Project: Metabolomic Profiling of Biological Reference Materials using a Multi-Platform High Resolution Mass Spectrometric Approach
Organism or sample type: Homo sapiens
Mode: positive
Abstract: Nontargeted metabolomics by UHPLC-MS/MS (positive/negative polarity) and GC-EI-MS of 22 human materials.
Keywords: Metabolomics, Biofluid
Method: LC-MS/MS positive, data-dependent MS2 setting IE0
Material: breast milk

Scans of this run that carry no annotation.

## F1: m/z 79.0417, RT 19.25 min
strong (>30%): 53.0026 56.9651 79.0417
medium (5-30%): 52.0311 55.0182 58.5049 67.5101 76.5152
weak (<5%): 51.0232 53.0390

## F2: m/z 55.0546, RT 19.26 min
strong (>30%): 53.0390 55.0546
medium (5-30%): 53.0026
weak (<5%): 51.0233

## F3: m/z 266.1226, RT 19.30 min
strong (>30%): 199.0443 241.0915 243.1070
medium (5-30%): 116.9655 142.9821 156.9977 185.0281 197.0286 266.1237
weak (<5%): 136.1713

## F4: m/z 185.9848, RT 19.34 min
strong (>30%): 85.0284 126.0552
medium (5-30%): 84.0445 113.9636

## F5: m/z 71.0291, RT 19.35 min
strong (>30%): 59.5214 68.5266 71.0291
medium (5-30%): 53.0026 55.9347 56.9651 58.9981 69.0270
weak (<5%): 50.5162 60.0220 60.5233 62.0241

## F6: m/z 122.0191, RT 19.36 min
strong (>30%): 122.0192
medium (5-30%): 62.9292 97.0075 105.0335
weak (<5%): 78.0842 78.9971 79.0542 99.0033 110.9109 116.9661

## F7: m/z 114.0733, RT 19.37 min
strong (>30%): 72.9371 90.9477
medium (5-30%): 91.0573 108.9582
weak (<5%): 72.0808 73.0468

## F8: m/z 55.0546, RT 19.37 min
strong (>30%): 53.0389 55.0546
medium (5-30%): 53.0026
weak (<5%): 51.0233

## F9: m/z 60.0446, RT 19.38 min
strong (>30%): 60.0447
medium (5-30%): 60.0528 60.0810

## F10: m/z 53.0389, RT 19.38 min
strong (>30%): 53.0389
medium (5-30%): 51.0233
weak (<5%): 50.0155

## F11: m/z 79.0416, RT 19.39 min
strong (>30%): 53.0026 56.9651 79.0417
medium (5-30%): 52.0311 55.0182 67.5101 76.5151
weak (<5%): 53.0389 58.5048

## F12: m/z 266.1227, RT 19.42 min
strong (>30%): 199.0443 241.0913 243.1065
medium (5-30%): 92.0822 142.9825 156.9975 159.0134 185.0287 187.0447 197.0290 266.1237
weak (<5%): 92.0764 121.0852
